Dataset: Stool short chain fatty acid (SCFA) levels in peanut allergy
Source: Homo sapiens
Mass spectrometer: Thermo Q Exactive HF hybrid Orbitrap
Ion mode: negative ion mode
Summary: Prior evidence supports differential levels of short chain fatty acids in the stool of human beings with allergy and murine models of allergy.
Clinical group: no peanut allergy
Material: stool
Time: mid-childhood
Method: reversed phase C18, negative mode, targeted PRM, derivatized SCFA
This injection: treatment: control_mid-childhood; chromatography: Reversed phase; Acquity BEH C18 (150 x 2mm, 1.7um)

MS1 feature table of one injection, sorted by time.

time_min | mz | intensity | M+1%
10.66 | 275.9061 | 5.2e3 | -
10.66 | 377.8437 | 5.2e3 | -
10.67 | 351.2178 | 8.1e3 | -
10.67 | 329.2334 | 6.8e3 | -
10.67 | 387.8758 | 5.6e3 | -
10.68 | 339.1813 | 1.4e4 | -
10.68 | 409.1324 | 7.5e3 | -
10.68 | 151.0390 | 5.8e3 | -
10.68 | 234.1578 | 5.5e3 | -
10.68 | 297.2418 | 1.4e4 | -
10.68 | 300.0933 | 8.4e3 | -
10.68 | 402.0401 | 6.9e3 | -
10.68 | 341.1603 | 5.9e3 | -
10.68 | 488.8287 | 5.6e3 | -
10.68 | 308.1253 | 5.1e3 | -
10.68 | 166.0500 | 2.6e4 | -
10.68 | 285.0970 | 2.1e4 | -
10.68 | 330.1096 | 1.4e4 | -
10.68 | 285.1012 | 8.0e3 | -
10.68 | 232.7635 | 6.9e3 | -
10.68 | 156.9243 | 6.6e3 | -
10.68 | 366.8747 | 6.4e3 | -
10.68 | 199.0970 | 5.7e3 | -
10.68 | 455.1425 | 5.5e3 | -
10.68 | 266.9100 | 5.4e3 | -
10.69 | 380.9948 | 2.3e4 | -
10.69 | 298.0962 | 2.1e4 | -
10.69 | 325.1156 | 2.0e4 | -
10.69 | 341.0595 | 6.6e3 | -
10.69 | 287.2228 | 5.2e3 | -
10.69 | 352.0917 | 2.2e4 | -
10.69 | 382.9926 | 1.9e4 | -
10.69 | 297.0621 | 1.7e4 | -
10.69 | 423.1826 | 8.8e3 | -
10.69 | 371.1032 | 8.0e3 | -
10.69 | 159.9382 | 5.4e3 | -
10.69 | 397.8259 | 5.2e3 | -
10.70 | 265.1809 | 1.6e4 | -
10.70 | 199.0582 | 6.6e3 | -
10.70 | 225.9154 | 5.3e3 | -
10.70 | 377.1583 | 1.4e4 | -
10.70 | 162.8925 | 6.3e3 | -
10.71 | 213.1491 | 5.9e3 | -
10.71 | 459.8845 | 4.9e3 | -
10.71 | 285.2071 | 6.0e3 | -
10.71 | 433.8366 | 5.8e3 | -
10.71 | 230.9086 | 5.1e3 | -
10.71 | 246.1637 | 5.1e3 | -
10.71 | 337.8890 | 5.0e3 | -
10.72 | 264.9093 | 6.4e3 | -
10.72 | 182.9878 | 5.5e3 | -
10.72 | 225.1493 | 7.3e3 | -
10.72 | 248.0799 | 5.7e3 | -
10.73 | 310.1564 | 5.3e3 | -
10.73 | 468.8968 | 5.6e3 | -
10.74 | 369.1274 | 6.5e3 | -
10.74 | 188.9069 | 5.9e3 | -
10.74 | 311.8335 | 5.5e3 | -
10.74 | 174.9966 | 1.0e4 | -
10.74 | 357.1555 | 1.0e4 | -
10.74 | 171.8312 | 9.6e3 | -
10.74 | 235.9903 | 8.6e3 | -
10.74 | 174.9152 | 8.2e3 | -
10.74 | 358.1778 | 6.6e3 | -
10.74 | 152.0217 | 5.2e3 | -
10.74 | 273.9232 | 5.0e3 | -
10.75 | 255.1509 | 1.9e4 | -
10.75 | 162.9116 | 5.7e3 | -
10.75 | 397.8259 | 5.1e3 | -
10.75 | 218.0566 | 6.3e3 | -
10.76 | 366.8749 | 5.6e3 | -
10.76 | 297.0611 | 1.2e4 | -
10.76 | 385.8800 | 5.2e3 | -
10.77 | 297.2460 | 1.0e4 | -
10.77 | 335.1478 | 7.6e3 | -
10.77 | 215.1648 | 7.6e3 | -
10.77 | 232.7636 | 7.0e3 | -
10.77 | 430.8607 | 6.0e3 | -
10.77 | 214.1071 | 5.9e3 | -
10.77 | 287.2228 | 5.8e3 | -
10.77 | 356.1151 | 5.6e3 | -
10.77 | 236.8872 | 5.2e3 | -
10.77 | 180.8122 | 5.0e3 | -
10.77 | 352.0449 | 1.1e4 | -
10.78 | 395.0421 | 1.3e4 | -
10.78 | 348.0966 | 1.1e4 | -
10.78 | 348.0187 | 9.5e3 | -
10.78 | 323.9004 | 5.3e3 | -
10.78 | 338.1975 | 5.1e3 | -
10.78 | 385.0136 | 7.6e3 | -
10.78 | 350.0161 | 7.1e3 | -
10.78 | 374.9846 | 7.1e3 | -
10.78 | 379.1199 | 6.0e3 | -
10.78 | 163.9404 | 5.9e3 | -
10.78 | 395.1677 | 5.5e3 | -
10.79 | 368.0555 | 1.9e4 | -
10.79 | 364.1128 | 8.6e3 | -
10.79 | 246.1638 | 5.1e3 | -
10.79 | 463.0300 | 1.4e4 | -
10.79 | 381.1355 | 1.1e4 | -
10.79 | 230.7660 | 6.3e3 | -
10.79 | 324.9426 | 5.8e3 | -
10.80 | 235.8616 | 8.4e3 | -
10.80 | 185.1176 | 7.8e3 | -
10.80 | 439.1410 | 5.2e3 | -
10.80 | 266.9100 | 5.2e3 | -
10.80 | 458.0834 | 7.3e3 | -
10.80 | 315.1812 | 6.9e3 | -
10.80 | 477.1542 | 5.9e3 | -
10.80 | 222.9107 | 5.8e3 | -
10.80 | 252.1197 | 5.5e3 | -
10.80 | 292.8705 | 5.4e3 | -
10.81 | 482.1068 | 1.1e4 | -
10.81 | 348.0134 | 7.4e3 | -
10.81 | 356.8307 | 6.2e3 | -
10.81 | 188.9509 | 5.8e3 | -
10.81 | 322.9043 | 5.4e3 | -
10.81 | 174.9961 | 1.2e4 | -
10.81 | 472.0780 | 7.8e3 | -
10.81 | 252.8834 | 5.3e3 | -
10.81 | 392.8699 | 5.2e3 | -
10.82 | 323.1501 | 1.4e4 | -
10.82 | 234.7612 | 5.2e3 | -
10.82 | 299.1600 | 2.1e4 | -
10.82 | 366.8748 | 5.8e3 | -
10.82 | 159.9382 | 5.6e3 | -
10.82 | 397.1633 | 5.1e3 | -
10.83 | 488.8286 | 6.2e3 | -
10.83 | 237.9242 | 5.6e3 | -
10.83 | 166.0137 | 5.5e3 | -
10.83 | 161.9127 | 5.4e3 | -
10.83 | 387.8758 | 5.4e3 | -
10.83 | 214.1070 | 5.0e3 | -
10.83 | 425.1620 | 1.1e4 | -
10.83 | 297.0641 | 9.5e3 | -
10.83 | 235.8630 | 7.2e3 | -
10.83 | 377.8439 | 5.7e3 | -
10.83 | 359.1705 | 5.6e3 | -
10.84 | 174.9153 | 9.1e3 | -
10.84 | 323.9004 | 5.8e3 | -
10.84 | 356.9241 | 5.3e3 | -
10.84 | 234.1579 | 5.1e3 | -
10.84 | 404.8434 | 5.1e3 | -
10.84 | 267.1061 | 5.1e3 | -
10.84 | 171.8309 | 7.9e3 | -
10.84 | 387.1146 | 5.6e3 | -
10.85 | 358.1413 | 7.9e3 | -
10.85 | 218.8534 | 5.7e3 | -
10.86 | 322.8931 | 5.2e3 | -
10.86 | 325.2882 | 5.1e3 | -
10.87 | 483.3328 | 6.5e3 | -
10.87 | 343.0796 | 1.2e4 | -
10.88 | 185.0812 | 5.9e3 | -
10.88 | 225.1493 | 4.9e3 | -
10.88 | 266.9478 | 6.5e3 | -
10.88 | 168.8354 | 6.2e3 | -
10.88 | 259.1914 | 5.3e3 | -
10.88 | 299.0632 | 9.3e3 | -
10.88 | 272.0445 | 8.4e3 | -
10.88 | 237.9446 | 6.3e3 | -
10.89 | 297.0616 | 8.8e3 | -
10.89 | 255.1211 | 7.9e3 | -
10.89 | 243.1236 | 4.9e3 | -
10.89 | 449.1503 | 1.5e4 | -
10.89 | 325.1665 | 1.2e4 | -
10.89 | 171.8312 | 8.8e3 | -
10.89 | 239.1286 | 5.7e3 | -
10.90 | 285.2072 | 2.0e4 | -
10.90 | 248.0798 | 5.7e3 | -
10.90 | 343.1857 | 5.0e3 | -
10.90 | 317.8305 | 4.9e3 | -
10.91 | 287.2229 | 5.7e3 | -
10.91 | 257.1758 | 5.8e3 | -
10.91 | 154.9896 | 4.9e3 | -
10.92 | 214.1070 | 5.3e3 | -
10.93 | 462.1630 | 5.1e3 | -
10.93 | 377.8440 | 6.0e3 | -
10.94 | 343.1399 | 6.0e3 | -
10.94 | 356.9241 | 5.3e3 | -
10.94 | 261.9197 | 5.0e3 | -
10.95 | 481.1460 | 9.4e3 | -
10.96 | 333.1298 | 9.0e3 | -
10.97 | 441.1268 | 4.9e3 | -
